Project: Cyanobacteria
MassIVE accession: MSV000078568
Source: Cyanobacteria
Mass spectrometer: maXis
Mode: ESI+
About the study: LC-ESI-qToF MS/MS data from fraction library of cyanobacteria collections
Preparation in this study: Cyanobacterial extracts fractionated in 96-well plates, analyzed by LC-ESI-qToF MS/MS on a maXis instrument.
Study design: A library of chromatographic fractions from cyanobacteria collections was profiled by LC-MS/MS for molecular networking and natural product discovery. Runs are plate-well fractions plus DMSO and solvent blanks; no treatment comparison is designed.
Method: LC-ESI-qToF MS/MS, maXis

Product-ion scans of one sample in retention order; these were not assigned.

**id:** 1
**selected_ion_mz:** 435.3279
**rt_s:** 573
| peak_mz | int |
| :--- | :--- |
| 184.8814 | 72 |
| 207.2180 | 77 |
| 227.0708 | 92 |
| 228.9485 | 72 |
| 252.8780 | 100 |
| 302.1738 | 100 |
| 321.8705 | 87 |
| 367.3427 | 85 |
| 369.1372 | 91 |
| 371.1699 | 81 |
| 393.2738 | 85 |
| 403.3598 | 72 |
| 414.1807 | 89 |
| 416.3540 | 72 |

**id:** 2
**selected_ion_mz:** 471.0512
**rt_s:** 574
| peak_mz | int |
| :--- | :--- |
| 116.0503 | 75 |
| 117.0537 | 13 |
| 130.0626 | 13 |
| 172.1166 | 100 |
| 173.1171 | 19 |
| 201.1295 | 12 |
| 265.9638 | 13 |
| 268.0225 | 21 |
| 286.0318 | 37 |
| 288.0328 | 17 |
| 467.5352 | 12 |
| 468.5390 | 30 |
| 469.1574 | 12 |
| 469.2988 | 28 |

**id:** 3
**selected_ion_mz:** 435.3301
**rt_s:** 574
| peak_mz | int |
| :--- | :--- |
| 149.0214 | 72 |
| 163.1469 | 65 |
| 165.0176 | 87 |
| 184.8924 | 77 |
| 226.9540 | 77 |
| 302.2502 | 100 |
| 317.1194 | 73 |
| 367.3065 | 67 |
| 370.2086 | 77 |
| 375.2445 | 73 |
| 415.2484 | 73 |
| 425.3298 | 70 |
| 432.3847 | 93 |
| 433.4602 | 75 |

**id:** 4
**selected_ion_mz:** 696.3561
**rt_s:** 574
| peak_mz | int |
| :--- | :--- |
| 289.2045 | 3 |
| 333.1479 | 3 |
| 382.1739 | 100 |
| 382.2492 | 2 |
| 382.7823 | 3 |
| 383.1776 | 18 |
| 384.1685 | 36 |
| 385.1766 | 12 |
| 401.6876 | 2 |
| 502.8882 | 3 |
| 610.2797 | 2 |
| 629.0506 | 3 |
| 664.9548 | 3 |
| 693.4731 | 5 |

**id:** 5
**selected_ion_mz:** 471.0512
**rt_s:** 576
| peak_mz | int |
| :--- | :--- |
| 116.0523 | 66 |
| 128.1465 | 14 |
| 155.0640 | 14 |
| 172.1155 | 100 |
| 173.1170 | 26 |
| 268.0247 | 29 |
| 288.0404 | 17 |
| 395.1535 | 16 |
| 467.5439 | 18 |
| 468.3226 | 14 |
| 468.5375 | 53 |
| 469.2879 | 87 |
| 469.3677 | 47 |
| 469.5407 | 20 |

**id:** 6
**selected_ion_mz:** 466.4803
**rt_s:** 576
| peak_mz | int |
| :--- | :--- |
| 128.1457 | 27 |
| 143.1065 | 24 |
| 242.2155 | 31 |
| 242.2842 | 26 |
| 271.1498 | 23 |
| 295.3071 | 23 |
| 333.3119 | 26 |
| 388.3895 | 26 |
| 458.8125 | 27 |
| 463.2780 | 100 |
| 463.3100 | 28 |
| 463.7757 | 55 |
| 464.2667 | 25 |
| 464.3638 | 28 |

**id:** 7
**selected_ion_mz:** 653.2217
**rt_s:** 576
| peak_mz | int |
| :--- | :--- |
| 384.1650 | 49 |
| 421.2272 | 63 |
| 467.2338 | 38 |
| 503.2423 | 76 |
| 504.2357 | 38 |
| 508.2807 | 59 |
| 535.2689 | 40 |
| 536.2733 | 40 |
| 537.2401 | 46 |
| 538.2494 | 40 |
| 552.2687 | 100 |
| 553.2779 | 63 |
| 554.2766 | 41 |
| 635.2931 | 42 |

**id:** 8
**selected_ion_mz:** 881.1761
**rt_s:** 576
| peak_mz | int |
| :--- | :--- |
| 172.1144 | 24 |
| 226.9526 | 24 |
| 268.9722 | 11 |
| 351.2854 | 10 |
| 416.2129 | 9 |
| 427.8373 | 10 |
| 464.3653 | 12 |
| 469.3560 | 12 |
| 471.1040 | 100 |
| 472.1059 | 36 |
| 473.1013 | 83 |
| 474.0997 | 10 |
| 475.0952 | 13 |
| 476.1094 | 10 |

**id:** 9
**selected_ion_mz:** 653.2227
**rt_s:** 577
| peak_mz | int |
| :--- | :--- |
| 226.9495 | 55 |
| 385.1730 | 46 |
| 447.8974 | 43 |
| 465.2239 | 57 |
| 503.2386 | 91 |
| 504.2438 | 100 |
| 508.2826 | 43 |
| 535.2728 | 54 |
| 549.2762 | 47 |
| 552.2686 | 63 |
| 553.2847 | 82 |
| 567.2959 | 61 |
| 593.2877 | 43 |
| 635.2845 | 45 |

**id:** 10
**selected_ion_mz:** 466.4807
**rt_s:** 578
| peak_mz | int |
| :--- | :--- |
| 226.9475 | 9 |
| 242.2126 | 15 |
| 242.2848 | 18 |
| 243.2148 | 17 |
| 265.9556 | 9 |
| 270.2392 | 14 |
| 303.9616 | 8 |
| 361.6832 | 8 |
| 423.3226 | 19 |
| 463.3051 | 21 |
| 463.7730 | 22 |
| 464.2786 | 13 |
| 464.3074 | 20 |
| 464.3676 | 100 |

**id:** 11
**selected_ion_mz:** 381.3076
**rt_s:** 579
| peak_mz | int |
| :--- | :--- |
| 95.0855 | 49 |
| 131.0927 | 46 |
| 133.0984 | 100 |
| 137.1292 | 54 |
| 145.1001 | 95 |
| 147.1179 | 93 |
| 153.1669 | 48 |
| 161.1299 | 72 |
| 173.1312 | 51 |
| 189.1672 | 46 |
| 220.2217 | 49 |
| 297.2761 | 54 |
| 315.3134 | 64 |
| 322.8785 | 46 |

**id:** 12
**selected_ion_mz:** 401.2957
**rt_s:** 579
| peak_mz | int |
| :--- | :--- |
| 121.1030 | 28 |
| 145.0967 | 41 |
| 159.1157 | 60 |
| 173.1305 | 34 |
| 188.1479 | 39 |
| 221.2191 | 37 |
| 231.0974 | 29 |
| 233.2244 | 37 |
| 381.3495 | 94 |
| 382.3599 | 26 |
| 399.2112 | 36 |
| 399.2738 | 50 |
| 399.3021 | 29 |
| 399.3593 | 100 |

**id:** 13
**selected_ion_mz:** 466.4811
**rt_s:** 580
| peak_mz | int |
| :--- | :--- |
| 109.1018 | 24 |
| 214.2541 | 16 |
| 242.2085 | 24 |
| 286.0396 | 21 |
| 298.2733 | 27 |
| 299.2761 | 21 |
| 423.3302 | 18 |
| 434.7374 | 14 |
| 463.2859 | 43 |
| 463.7795 | 20 |
| 464.0821 | 18 |
| 464.2798 | 17 |
| 464.3079 | 18 |
| 464.3712 | 100 |

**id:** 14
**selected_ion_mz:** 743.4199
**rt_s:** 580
| peak_mz | int |
| :--- | :--- |
| 222.1541 | 92 |
| 274.0899 | 81 |
| 294.9309 | 76 |
| 295.1564 | 83 |
| 311.2935 | 75 |
| 318.0488 | 83 |
| 384.1862 | 76 |
| 483.2863 | 83 |
| 484.7571 | 76 |
| 515.2542 | 87 |
| 545.3944 | 87 |
| 605.3564 | 75 |
| 608.7968 | 76 |
| 741.4659 | 100 |

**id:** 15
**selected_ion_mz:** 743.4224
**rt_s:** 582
| peak_mz | int |
| :--- | :--- |
| 137.1291 | 65 |
| 279.1295 | 89 |
| 354.2896 | 68 |
| 375.2639 | 63 |
| 382.1776 | 63 |
| 405.8336 | 68 |
| 442.8728 | 65 |
| 466.5324 | 100 |
| 479.8192 | 70 |
| 498.8852 | 68 |
| 606.3892 | 84 |
| 608.8817 | 63 |
| 631.3735 | 65 |
| 741.4806 | 90 |

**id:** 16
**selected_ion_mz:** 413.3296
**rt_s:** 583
| peak_mz | int |
| :--- | :--- |
| 97.0654 | 100 |
| 109.0631 | 40 |
| 143.1012 | 37 |
| 151.1539 | 32 |
| 161.1310 | 39 |
| 163.1084 | 32 |
| 191.1862 | 30 |
| 251.1595 | 33 |
| 304.1863 | 28 |
| 311.2505 | 33 |
| 384.7656 | 29 |
| 395.3906 | 47 |
| 396.1987 | 31 |
| 411.4637 | 30 |

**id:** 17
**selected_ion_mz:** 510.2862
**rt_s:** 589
| peak_mz | int |
| :--- | :--- |
| 172.1148 | 26 |
| 289.0415 | 17 |
| 306.1779 | 17 |
| 358.2659 | 17 |
| 441.2863 | 18 |
| 469.3560 | 30 |
| 471.1046 | 23 |
| 499.8553 | 23 |
| 507.3257 | 51 |
| 507.8032 | 42 |
| 507.8625 | 27 |
| 508.3241 | 24 |
| 508.5456 | 96 |
| 508.5741 | 100 |

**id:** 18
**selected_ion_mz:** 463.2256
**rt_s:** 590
| peak_mz | int |
| :--- | :--- |
| 122.0921 | 83 |
| 195.1127 | 85 |
| 211.0040 | 96 |
| 270.1505 | 98 |
| 327.0165 | 92 |
| 329.2489 | 83 |
| 331.2687 | 98 |
| 342.2145 | 85 |
| 376.9300 | 88 |
| 385.2301 | 92 |
| 393.2151 | 88 |
| 397.2318 | 98 |
| 420.3131 | 83 |
| 446.4338 | 100 |

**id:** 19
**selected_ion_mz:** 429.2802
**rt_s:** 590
| peak_mz | int |
| :--- | :--- |
| 90.9768 | 11 |
| 133.0841 | 10 |
| 153.1296 | 10 |
| 158.9618 | 11 |
| 226.9503 | 100 |
| 227.9466 | 22 |
| 311.2917 | 22 |
| 335.9897 | 11 |
| 362.9246 | 15 |
| 363.2127 | 10 |
| 367.2204 | 11 |
| 397.2253 | 10 |
| 426.3818 | 24 |
| 427.2735 | 24 |

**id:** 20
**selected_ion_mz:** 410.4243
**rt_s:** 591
| peak_mz | int |
| :--- | :--- |
| 147.1134 | 59 |
| 172.1141 | 50 |
| 201.1621 | 37 |
| 233.0034 | 35 |
| 238.1398 | 37 |
| 258.0359 | 34 |
| 273.1458 | 52 |
| 294.0152 | 32 |
| 323.2283 | 33 |
| 371.1578 | 32 |
| 373.0311 | 38 |
| 407.3461 | 43 |
| 408.1490 | 35 |
| 408.3525 | 100 |

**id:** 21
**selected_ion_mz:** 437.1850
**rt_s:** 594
| peak_mz | int |
| :--- | :--- |
| 144.1102 | 81 |
| 184.8857 | 65 |
| 188.9867 | 79 |
| 216.8187 | 74 |
| 221.1528 | 89 |
| 247.0871 | 70 |
| 273.1485 | 84 |
| 309.2082 | 77 |
| 310.2587 | 96 |
| 320.8665 | 56 |
| 321.8746 | 100 |
| 359.2429 | 67 |
| 434.2569 | 65 |
| 435.3542 | 74 |

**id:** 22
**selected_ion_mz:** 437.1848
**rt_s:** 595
| peak_mz | int |
| :--- | :--- |
| 149.0945 | 67 |
| 185.1281 | 84 |
| 198.2217 | 87 |
| 252.8818 | 67 |
| 255.2190 | 65 |
| 300.9617 | 96 |
| 315.9411 | 73 |
| 322.0533 | 67 |
| 394.8506 | 78 |
| 418.3751 | 73 |
| 434.2875 | 71 |
| 435.2439 | 100 |
| 435.3643 | 69 |
| 435.4141 | 76 |

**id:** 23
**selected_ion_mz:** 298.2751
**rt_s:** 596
| peak_mz | int |
| :--- | :--- |
| 170.0186 | 74 |
| 170.1522 | 60 |
| 200.2014 | 82 |
| 226.9453 | 81 |
| 278.0802 | 68 |
| 283.1721 | 100 |

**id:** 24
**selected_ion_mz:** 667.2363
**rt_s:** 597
| peak_mz | int |
| :--- | :--- |
| 226.9485 | 32 |
| 422.2470 | 48 |
| 466.2271 | 29 |
| 492.2145 | 31 |
| 503.2423 | 47 |
| 521.2881 | 52 |
| 522.2964 | 31 |
| 523.2955 | 31 |
| 549.2821 | 100 |
| 566.2845 | 63 |
| 567.2864 | 31 |
| 575.2619 | 32 |
| 593.2697 | 60 |
| 649.3043 | 36 |

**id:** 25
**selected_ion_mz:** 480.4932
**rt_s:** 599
| peak_mz | int |
| :--- | :--- |
| 172.1025 | 52 |
| 183.0407 | 62 |
| 242.2797 | 55 |
| 243.9375 | 55 |
| 410.8905 | 51 |
| 411.2293 | 52 |
| 411.3364 | 77 |
| 412.3438 | 57 |
| 413.2371 | 58 |
| 435.1716 | 57 |
| 441.2964 | 100 |
| 444.3073 | 67 |
| 447.4220 | 57 |
| 475.6604 | 51 |

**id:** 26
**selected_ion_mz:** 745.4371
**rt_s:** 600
| peak_mz | int |
| :--- | :--- |
| 158.9617 | 86 |
| 220.9985 | 50 |
| 226.9529 | 82 |
| 256.9537 | 50 |
| 291.1055 | 47 |
| 346.7941 | 46 |
| 353.2973 | 48 |
| 382.1589 | 50 |
| 437.3083 | 46 |
| 453.3553 | 56 |
| 623.3342 | 49 |
| 741.4697 | 67 |
| 742.4765 | 100 |
| 742.9859 | 53 |

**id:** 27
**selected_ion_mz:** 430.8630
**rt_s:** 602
| peak_mz | int |
| :--- | :--- |
| 127.1497 | 9 |
| 135.0772 | 8 |
| 158.9641 | 18 |
| 162.0205 | 8 |
| 226.9501 | 100 |
| 227.9553 | 11 |
| 294.9369 | 11 |
| 311.2933 | 8 |
| 361.2858 | 8 |
| 362.9279 | 19 |
| 415.2592 | 10 |
| 416.2538 | 10 |
| 429.2760 | 16 |
| 429.3216 | 20 |

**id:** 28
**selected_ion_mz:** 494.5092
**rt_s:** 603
| peak_mz | int |
| :--- | :--- |
| 145.9626 | 17 |
| 195.1218 | 19 |
| 226.0322 | 16 |
| 226.9517 | 100 |
| 262.1054 | 17 |
| 291.1404 | 18 |
| 359.8697 | 16 |
| 396.2240 | 16 |
| 412.1759 | 19 |
| 453.7874 | 22 |
| 491.1966 | 23 |
| 491.2980 | 16 |
| 492.2674 | 16 |
| 492.5519 | 81 |

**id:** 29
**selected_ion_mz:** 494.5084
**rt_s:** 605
| peak_mz | int |
| :--- | :--- |
| 188.0034 | 21 |
| 226.9499 | 100 |
| 270.3216 | 41 |
| 272.2058 | 24 |
| 323.7732 | 21 |
| 362.9196 | 25 |
| 372.3946 | 24 |
| 395.7171 | 21 |
| 416.2007 | 22 |
| 425.2731 | 25 |
| 455.3074 | 25 |
| 492.2994 | 22 |
| 492.5511 | 80 |
| 492.7940 | 21 |

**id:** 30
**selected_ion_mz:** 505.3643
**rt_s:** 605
| peak_mz | int |
| :--- | :--- |
| 149.0192 | 78 |
| 188.0635 | 66 |
| 210.1185 | 74 |
| 252.8755 | 71 |
| 312.3231 | 64 |
| 362.1908 | 75 |
| 437.2325 | 100 |
| 441.2795 | 70 |
| 490.5307 | 64 |
| 496.3161 | 68 |
| 502.4961 | 100 |
| 503.3508 | 77 |
| 503.4604 | 66 |
| 503.5184 | 77 |
